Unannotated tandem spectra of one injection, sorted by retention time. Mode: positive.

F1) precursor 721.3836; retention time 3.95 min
721.384 -- 999
718.374 -- 266
718.876 -- 213
719.380 -- 106
133.085 -- 44
719.878 -- 35
89.058 -- 28
437.231 -- 24
481.257 -- 23
349.180 -- 23
525.282 -- 22
393.205 -- 21
569.305 -- 17
177.109 -- 17
305.155 -- 15
261.128 -- 12

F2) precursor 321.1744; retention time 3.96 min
259.083 -- 999
277.094 -- 682
241.073 -- 567
299.080 -- 458
319.150 -- 320
273.098 -- 223
105.030 -- 206
136.075 -- 184
317.088 -- 174
215.018 -- 169
243.096 -- 149
288.192 -- 146
108.079 -- 134
285.057 -- 128
271.080 -- 127
305.058 -- 123
295.102 -- 122
185.044 -- 119
150.088 -- 115
267.041 -- 114
193.128 -- 112
203.056 -- 109
281.074 -- 109
167.073 -- 106
119.085 -- 105
168.100 -- 104
196.092 -- 102
319.107 -- 99
246.113 -- 98
223.065 -- 91
257.103 -- 88
151.076 -- 86
189.039 -- 86
229.070 -- 84
133.099 -- 83
211.143 -- 83

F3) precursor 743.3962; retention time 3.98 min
743.397 -- 999
740.388 -- 265
740.889 -- 212
741.391 -- 95
133.085 -- 50
741.894 -- 41
525.282 -- 31
89.058 -- 29
481.257 -- 28
393.205 -- 24
437.230 -- 22
349.182 -- 19
177.110 -- 19
261.130 -- 17
569.307 -- 15
305.154 -- 14

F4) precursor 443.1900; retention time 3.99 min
233.076 -- 999
277.092 -- 677
237.107 -- 479
259.083 -- 443
428.313 -- 393
441.210 -- 233
261.098 -- 232
430.325 -- 211
241.073 -- 173
233.110 -- 142
278.096 -- 129
234.078 -- 127
441.164 -- 118
441.288 -- 109
229.074 -- 101
243.089 -- 99
180.099 -- 94
260.086 -- 92
440.229 -- 77
149.057 -- 77
273.104 -- 76
295.103 -- 74
128.069 -- 68
151.074 -- 63
247.088 -- 61
225.107 -- 60
285.060 -- 59
291.127 -- 58
267.117 -- 58
301.095 -- 57
243.050 -- 56
281.087 -- 56
161.129 -- 54
107.084 -- 53
163.073 -- 52
429.312 -- 51

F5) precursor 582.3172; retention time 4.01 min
582.316 -- 999
267.155 -- 122
337.100 -- 97
579.306 -- 85
133.084 -- 63
579.811 -- 58
89.059 -- 50
580.311 -- 44
177.111 -- 29
144.075 -- 26
261.099 -- 25
221.134 -- 21
338.109 -- 20
166.088 -- 20
567.289 -- 19
335.177 -- 17
277.094 -- 16
523.257 -- 16
233.072 -- 16
579.198 -- 14
251.078 -- 14
268.164 -- 13
365.135 -- 13
180.100 -- 13
265.137 -- 13
331.163 -- 13
321.121 -- 10
181.045 -- 10
188.101 -- 10
353.193 -- 10
375.168 -- 10
411.199 -- 10
139.036 -- 10
237.106 -- 9

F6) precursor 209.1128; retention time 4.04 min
105.032 -- 999
149.059 -- 489
174.983 -- 279
95.047 -- 106
184.969 -- 85
156.972 -- 68
138.963 -- 66
77.037 -- 54

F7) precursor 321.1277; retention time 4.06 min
321.129 -- 999
319.152 -- 465
123.041 -- 395
305.171 -- 276
319.115 -- 228
151.119 -- 192
215.021 -- 186
249.147 -- 184
105.068 -- 170
197.009 -- 166
291.149 -- 163
205.081 -- 138
149.098 -- 115
233.068 -- 113
163.024 -- 109
194.115 -- 109
305.221 -- 109
135.079 -- 107
217.074 -- 106
181.082 -- 105
134.094 -- 101
147.077 -- 100
207.097 -- 100
189.042 -- 98
259.048 -- 98
167.068 -- 97
259.089 -- 97
251.075 -- 96
165.134 -- 95
120.080 -- 94
213.044 -- 94
207.144 -- 92
189.073 -- 91
225.156 -- 90
203.058 -- 87
276.188 -- 87

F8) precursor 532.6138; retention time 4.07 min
239.101 -- 999
530.606 -- 438
532.608 -- 300
530.939 -- 285
249.108 -- 236
481.259 -- 231
337.101 -- 196
89.060 -- 194
525.280 -- 182
133.085 -- 181
321.128 -- 178
437.229 -- 164
224.075 -- 162
233.074 -- 158
123.040 -- 152
180.098 -- 137
321.163 -- 135
267.154 -- 128
151.034 -- 117
249.143 -- 113
240.107 -- 100
447.233 -- 100
526.288 -- 99
303.081 -- 97
305.147 -- 96
530.221 -- 95
137.056 -- 95
217.102 -- 95
149.057 -- 94
393.205 -- 90
530.277 -- 90
250.115 -- 81
291.153 -- 79
320.150 -- 79
529.282 -- 77
349.179 -- 76

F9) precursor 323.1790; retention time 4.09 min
323.179 -- 999
321.163 -- 246
249.144 -- 217
305.167 -- 82
123.041 -- 59
306.211 -- 52
165.137 -- 42
307.237 -- 39
151.122 -- 37
321.130 -- 35
135.079 -- 30
283.084 -- 28
305.224 -- 27
215.022 -- 26
134.096 -- 25
167.070 -- 24
301.099 -- 24
307.189 -- 24
147.078 -- 23
291.150 -- 22
277.178 -- 21
261.103 -- 21
144.082 -- 21
321.212 -- 21
263.122 -- 20
303.162 -- 20
95.045 -- 20
146.095 -- 19
157.074 -- 19
253.077 -- 19
215.061 -- 19
256.051 -- 19
233.066 -- 19
183.024 -- 18
285.097 -- 18
125.059 -- 18

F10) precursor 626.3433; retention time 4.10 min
468.244 -- 999
593.325 -- 825
623.022 -- 760
626.342 -- 625
344.168 -- 309
469.249 -- 299
594.327 -- 250
624.027 -- 188
180.101 -- 165
343.162 -- 125
595.335 -- 124
133.085 -- 122
301.150 -- 116
337.101 -- 110
470.257 -- 109
623.324 -- 103
345.172 -- 81
540.999 -- 70
329.145 -- 62
622.018 -- 60
401.137 -- 52
177.108 -- 43
624.297 -- 42
508.213 -- 41
89.058 -- 40

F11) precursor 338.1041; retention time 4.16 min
336.180 -- 999
338.103 -- 912
247.082 -- 428
335.179 -- 421
151.040 -- 398
149.058 -- 276
302.172 -- 275
215.019 -- 270
336.249 -- 251
285.062 -- 246
265.093 -- 238
229.068 -- 224
245.075 -- 219
294.918 -- 219
336.149 -- 198
224.052 -- 192
272.079 -- 180
197.010 -- 176
139.037 -- 166
201.080 -- 166
137.057 -- 163
175.068 -- 160
315.109 -- 158
255.087 -- 156
320.186 -- 153
91.053 -- 152
83.084 -- 150
157.100 -- 148
245.107 -- 148
126.091 -- 147
195.110 -- 147
321.255 -- 147
164.073 -- 145
207.106 -- 145
123.080 -- 141
242.068 -- 141

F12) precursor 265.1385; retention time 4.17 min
249.144 -- 999
215.021 -- 853
265.139 -- 699
247.081 -- 674
221.103 -- 602
197.014 -- 460
178.999 -- 429
203.091 -- 389
185.082 -- 376
229.072 -- 346
263.124 -- 296
95.047 -- 282
97.063 -- 277
123.081 -- 270
125.057 -- 264
218.182 -- 240
119.083 -- 238
149.053 -- 236
105.032 -- 228
162.999 -- 225
98.984 -- 211
203.052 -- 208
191.105 -- 206
207.100 -- 198
109.062 -- 195
211.061 -- 191
248.090 -- 191
137.094 -- 180
138.092 -- 180
79.052 -- 172
167.066 -- 172
205.121 -- 163
128.987 -- 161
95.085 -- 159
193.070 -- 159
217.068 -- 159

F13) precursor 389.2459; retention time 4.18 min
389.246 -- 999
217.078 -- 118
189.105 -- 71
233.094 -- 70
235.092 -- 54
247.082 -- 48
387.227 -- 26
387.184 -- 21
125.094 -- 19
227.128 -- 18
155.105 -- 18
373.186 -- 18
171.098 -- 17
251.075 -- 16
191.106 -- 14
190.108 -- 13
387.270 -- 13
265.092 -- 13
218.083 -- 12
97.101 -- 12
215.080 -- 12
270.169 -- 12
203.094 -- 11
325.188 -- 11
277.101 -- 11
105.033 -- 10
137.094 -- 10
95.085 -- 9
297.195 -- 9
369.182 -- 9
107.084 -- 9
111.043 -- 8
245.069 -- 8
289.102 -- 8
109.101 -- 8
205.099 -- 8

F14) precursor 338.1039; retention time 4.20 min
336.183 -- 999
247.084 -- 670
338.105 -- 452
335.181 -- 429
271.084 -- 314
336.247 -- 314
289.094 -- 236
221.102 -- 224
215.021 -- 202
265.094 -- 185
259.085 -- 160
229.074 -- 159
167.072 -- 126
277.093 -- 124
168.100 -- 110
185.083 -- 110
319.237 -- 105
203.094 -- 99
211.064 -- 93
294.914 -- 93
93.070 -- 89
149.012 -- 88
131.080 -- 84
163.074 -- 84
285.062 -- 84
153.091 -- 83
292.192 -- 83
312.928 -- 83
186.089 -- 82
197.014 -- 80
105.033 -- 78
292.222 -- 78
91.054 -- 75
220.133 -- 75
245.070 -- 75
263.081 -- 75

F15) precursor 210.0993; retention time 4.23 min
105.033 -- 999
149.057 -- 397
174.984 -- 384
203.091 -- 120
115.004 -- 112
106.036 -- 109
95.047 -- 83
185.083 -- 80
158.991 -- 78
184.965 -- 76
129.020 -- 75
175.063 -- 75
84.959 -- 73
199.061 -- 65
77.038 -- 62
150.061 -- 61
156.974 -- 61
205.040 -- 54
120.951 -- 53
193.073 -- 52
183.069 -- 46
133.016 -- 45
201.077 -- 44
127.006 -- 44
173.011 -- 42
176.977 -- 42
171.029 -- 41
165.042 -- 40

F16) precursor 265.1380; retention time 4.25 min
265.137 -- 999
249.146 -- 672
215.020 -- 626
197.012 -- 367
105.033 -- 333
144.989 -- 280
93.068 -- 243
247.082 -- 231
107.084 -- 230
207.181 -- 230
95.048 -- 211
203.097 -- 194
159.082 -- 190
163.003 -- 190
215.059 -- 190
211.062 -- 188
150.056 -- 179
245.070 -- 179
181.014 -- 175
125.060 -- 173
179.002 -- 173
221.103 -- 167
221.066 -- 166
98.984 -- 164
217.071 -- 164
239.096 -- 160
263.124 -- 158
181.169 -- 156
163.078 -- 152
119.085 -- 150
149.092 -- 149
207.050 -- 149
81.069 -- 147
169.016 -- 147
228.067 -- 145
234.948 -- 145

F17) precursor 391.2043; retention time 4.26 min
391.205 -- 999
389.190 -- 206
251.122 -- 138
389.244 -- 137
373.192 -- 71
375.208 -- 45
233.078 -- 35
252.127 -- 29
374.192 -- 28
375.178 -- 28
251.086 -- 26
133.097 -- 22
180.100 -- 22
235.088 -- 22
333.165 -- 22
109.099 -- 21
371.207 -- 21
375.261 -- 20
247.072 -- 20
331.146 -- 19
259.086 -- 19
371.176 -- 19
329.121 -- 19
277.106 -- 19
373.248 -- 18
149.055 -- 17
153.088 -- 17
347.210 -- 17
203.053 -- 17
388.211 -- 17
388.251 -- 17
229.101 -- 16
109.065 -- 16
125.093 -- 16
215.065 -- 16
149.099 -- 15

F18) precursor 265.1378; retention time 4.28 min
265.140 -- 999
249.145 -- 894
207.181 -- 432
243.088 -- 227
181.166 -- 222
163.000 -- 218
215.017 -- 218
84.960 -- 210
263.122 -- 202
159.117 -- 199
144.991 -- 197
197.007 -- 193
98.973 -- 187
146.064 -- 185
239.056 -- 185
108.087 -- 183
227.056 -- 183
179.000 -- 178
181.009 -- 174
259.116 -- 174
109.064 -- 172
160.993 -- 168
91.053 -- 166
175.077 -- 166
189.037 -- 166
229.076 -- 155
187.071 -- 151
107.084 -- 147

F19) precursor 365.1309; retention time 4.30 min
180.100 -- 999
365.131 -- 257
363.208 -- 165
363.175 -- 123
181.101 -- 97
178.120 -- 90
220.131 -- 80
138.089 -- 76
238.141 -- 54
126.089 -- 51
195.097 -- 42

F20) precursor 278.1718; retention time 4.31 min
234.949 -- 999
252.959 -- 329
86.095 -- 255
278.172 -- 245
149.059 -- 230
168.136 -- 211
105.032 -- 143
216.938 -- 125
112.074 -- 120
235.945 -- 101
131.083 -- 98
215.020 -- 95
181.167 -- 95
131.045 -- 94
123.044 -- 82
193.086 -- 79
133.063 -- 75
197.010 -- 75
219.053 -- 68
107.083 -- 65
217.071 -- 63
236.954 -- 62
254.957 -- 61
198.932 -- 59
157.096 -- 57
192.175 -- 55
245.064 -- 54
95.048 -- 52
253.953 -- 51
147.076 -- 51
159.114 -- 49
181.057 -- 49
149.093 -- 48
233.067 -- 46
166.082 -- 45
105.070 -- 44

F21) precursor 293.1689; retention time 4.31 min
277.223 -- 999
293.167 -- 546
215.020 -- 242
221.069 -- 148
278.227 -- 139
125.058 -- 127
291.156 -- 115
209.115 -- 106
197.009 -- 90
249.229 -- 85
179.000 -- 79
119.087 -- 65
233.076 -- 61
105.031 -- 60
159.115 -- 59
258.959 -- 58
179.147 -- 57
203.058 -- 56
274.213 -- 55
165.136 -- 53
166.147 -- 53
185.048 -- 53
291.216 -- 51
121.100 -- 51
190.082 -- 51
145.102 -- 50
95.084 -- 49
109.064 -- 49
233.966 -- 49
245.068 -- 48
149.097 -- 46
247.082 -- 46
181.044 -- 45
127.110 -- 43
275.159 -- 43
79.056 -- 42

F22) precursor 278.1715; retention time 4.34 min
234.948 -- 999
252.957 -- 402
216.940 -- 177
273.099 -- 165
236.946 -- 161
197.010 -- 152
168.136 -- 143
215.021 -- 137
179.002 -- 136
122.094 -- 124
105.034 -- 118
235.944 -- 98
91.053 -- 98
263.208 -- 98
182.117 -- 95
86.095 -- 89
149.015 -- 85
198.926 -- 84
93.067 -- 84
259.110 -- 82
257.118 -- 82
124.074 -- 76
219.058 -- 73
231.048 -- 68
147.041 -- 68
234.830 -- 67
123.083 -- 66
159.029 -- 66
131.086 -- 62
211.062 -- 62
123.041 -- 61
203.059 -- 60
239.088 -- 60
245.072 -- 60
260.165 -- 58
149.060 -- 57

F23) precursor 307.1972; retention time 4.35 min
182.115 -- 999
122.095 -- 899
247.178 -- 175
164.106 -- 140
126.090 -- 84
183.119 -- 80
123.098 -- 72
136.111 -- 43
83.084 -- 41
109.088 -- 40

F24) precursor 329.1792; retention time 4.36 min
329.179 -- 999
144.137 -- 875
149.057 -- 854
105.033 -- 433
125.059 -- 277
231.055 -- 223
277.095 -- 185
109.101 -- 166
227.056 -- 162
95.083 -- 151
273.095 -- 135
249.058 -- 124
145.137 -- 120
149.095 -- 120
148.071 -- 119
203.058 -- 115
125.093 -- 113
191.102 -- 110
259.089 -- 110
245.067 -- 109
130.121 -- 105
123.080 -- 100
81.069 -- 95
142.157 -- 88
119.086 -- 84
209.114 -- 84
213.076 -- 81
121.100 -- 80
158.156 -- 76
161.133 -- 76
217.039 -- 76
151.111 -- 72
244.094 -- 72
269.069 -- 70
163.110 -- 67
201.038 -- 67

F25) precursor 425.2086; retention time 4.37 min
425.209 -- 999
423.195 -- 191
423.227 -- 174
301.186 -- 91
351.213 -- 65
209.074 -- 61
123.039 -- 59
227.124 -- 50
291.104 -- 48
265.103 -- 37
245.066 -- 35
125.094 -- 33
273.101 -- 31
245.134 -- 31
231.049 -- 29
307.150 -- 28
387.196 -- 28
267.120 -- 28
213.038 -- 27
217.106 -- 25
237.158 -- 25
163.072 -- 24
125.058 -- 23
287.074 -- 23
180.099 -- 22
422.254 -- 22
199.095 -- 21
249.058 -- 21
217.142 -- 21
180.988 -- 21
285.120 -- 20
365.137 -- 20
381.155 -- 20
210.079 -- 19
422.283 -- 19
201.040 -- 19

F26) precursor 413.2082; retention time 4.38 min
413.208 -- 999
411.192 -- 129
411.160 -- 78
411.231 -- 75
149.095 -- 66
291.111 -- 61
411.261 -- 57
131.086 -- 46
189.112 -- 36
411.300 -- 35
180.099 -- 33
215.057 -- 30
211.091 -- 30
351.142 -- 30
125.095 -- 29
410.266 -- 29
95.083 -- 28
273.101 -- 25
410.218 -- 24
203.124 -- 22
231.056 -- 22
231.090 -- 22
263.079 -- 22
151.039 -- 21
245.067 -- 21
367.171 -- 20
368.875 -- 20
197.073 -- 20
411.115 -- 20
217.137 -- 20
227.125 -- 20
105.031 -- 19
223.093 -- 19
107.083 -- 19
137.054 -- 19
109.064 -- 18

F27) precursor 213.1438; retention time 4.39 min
105.032 -- 999
149.058 -- 569
84.958 -- 154
77.038 -- 150
189.041 -- 115
95.047 -- 101
106.036 -- 94
93.068 -- 88
107.083 -- 78
195.031 -- 77
133.099 -- 73
175.025 -- 72
131.002 -- 72
155.038 -- 72
203.058 -- 66
207.049 -- 66
135.116 -- 59
149.010 -- 58
157.018 -- 57
105.003 -- 56
183.028 -- 54
193.037 -- 53
81.067 -- 49
153.021 -- 49
173.047 -- 48
146.994 -- 46
56.965 -- 45
107.038 -- 43

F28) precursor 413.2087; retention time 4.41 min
413.208 -- 999
411.191 -- 285
411.232 -- 100
351.138 -- 65
411.281 -- 61
410.283 -- 51
261.104 -- 43
215.017 -- 43
410.249 -- 42
131.083 -- 42
245.066 -- 41
149.094 -- 39
231.051 -- 37
137.057 -- 34
153.085 -- 34
247.081 -- 33
291.119 -- 30
249.087 -- 29
151.038 -- 29
370.881 -- 28
125.060 -- 27
105.034 -- 26
233.073 -- 26
259.125 -- 25
203.127 -- 25
145.097 -- 25
367.177 -- 23
215.058 -- 22
209.113 -- 22
263.075 -- 22
125.095 -- 22
183.097 -- 22
259.082 -- 21
263.165 -- 21
269.093 -- 21
351.211 -- 21

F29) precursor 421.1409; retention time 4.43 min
421.141 -- 999
419.234 -- 142
261.106 -- 19
333.091 -- 13
105.033 -- 13
335.180 -- 12
215.023 -- 10
418.218 -- 9
401.232 -- 9
229.066 -- 8
403.204 -- 7
418.259 -- 7
305.085 -- 7
155.105 -- 7
111.080 -- 6
299.104 -- 6
163.074 -- 6
269.167 -- 6
263.079 -- 6
197.009 -- 6
261.002 -- 6
121.100 -- 6
265.103 -- 6
109.099 -- 6
267.128 -- 6

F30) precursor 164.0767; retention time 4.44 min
105.033 -- 999
95.048 -- 236
77.037 -- 153
106.037 -- 115

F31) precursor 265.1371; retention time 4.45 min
265.138 -- 999
249.143 -- 795
215.022 -- 481
105.034 -- 424
197.011 -- 379
263.124 -- 256
93.068 -- 249
207.185 -- 234
263.083 -- 217
249.075 -- 215
151.026 -- 207
144.988 -- 202
227.053 -- 200
249.196 -- 200
243.087 -- 196
173.093 -- 192
135.116 -- 190
131.081 -- 185
79.053 -- 183
134.093 -- 179
143.054 -- 179
95.082 -- 177
149.061 -- 173
167.068 -- 173
183.031 -- 173
167.019 -- 170

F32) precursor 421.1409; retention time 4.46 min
421.141 -- 999
419.235 -- 154
261.107 -- 16
229.064 -- 14
335.174 -- 11
95.085 -- 10
123.039 -- 10
180.099 -- 9
333.092 -- 9
215.018 -- 8
403.233 -- 8
401.225 -- 8
260.998 -- 8
269.172 -- 7
149.059 -- 6
299.108 -- 6

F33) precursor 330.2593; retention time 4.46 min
158.153 -- 999
149.057 -- 417
105.032 -- 139
156.172 -- 91
159.156 -- 87
140.141 -- 74
123.115 -- 74
107.083 -- 56
95.083 -- 44
209.115 -- 43
312.250 -- 41

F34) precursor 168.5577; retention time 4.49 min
105.033 -- 999
84.958 -- 466
95.048 -- 346
77.037 -- 253
133.015 -- 158
151.025 -- 131
131.000 -- 131
115.005 -- 89
56.965 -- 87
102.968 -- 77
112.991 -- 73
98.974 -- 67
149.011 -- 63
106.033 -- 53
119.029 -- 46

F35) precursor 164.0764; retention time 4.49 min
105.033 -- 999
95.047 -- 260
77.038 -- 202
106.037 -- 91

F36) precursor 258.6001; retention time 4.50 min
215.020 -- 999
105.032 -- 838
197.010 -- 740
178.999 -- 447
163.073 -- 247
160.989 -- 191
216.024 -- 95
106.036 -- 77
198.013 -- 62
95.047 -- 58
211.025 -- 53
191.057 -- 51
133.016 -- 49
193.015 -- 48
233.030 -- 47
229.035 -- 46
209.067 -- 44
77.038 -- 40

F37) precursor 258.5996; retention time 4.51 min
215.020 -- 999
105.032 -- 931
197.010 -- 748
178.999 -- 437
163.073 -- 236
160.989 -- 173
106.036 -- 94
216.024 -- 89
95.048 -- 72
211.025 -- 67
233.031 -- 58
198.012 -- 57
77.037 -- 51
229.035 -- 50
133.015 -- 47
112.989 -- 41

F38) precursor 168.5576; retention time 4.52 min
105.033 -- 999
95.047 -- 222
77.038 -- 150
84.958 -- 143
133.016 -- 113
115.005 -- 107
106.037 -- 75
151.026 -- 69
112.988 -- 62
149.010 -- 53
131.000 -- 42

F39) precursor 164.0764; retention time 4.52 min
105.033 -- 999
95.047 -- 256
77.038 -- 217
106.036 -- 99

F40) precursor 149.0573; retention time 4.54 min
105.033 -- 999
77.037 -- 339
95.048 -- 296
149.057 -- 127
106.042 -- 89
77.017 -- 54

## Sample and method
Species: Homo sapiens
Mass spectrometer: impact
Preparation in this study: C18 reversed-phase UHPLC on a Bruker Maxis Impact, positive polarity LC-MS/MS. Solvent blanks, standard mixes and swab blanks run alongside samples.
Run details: method: C18 RP-UHPLC, positive mode, Bruker Maxis Impact; material: Stool
Project: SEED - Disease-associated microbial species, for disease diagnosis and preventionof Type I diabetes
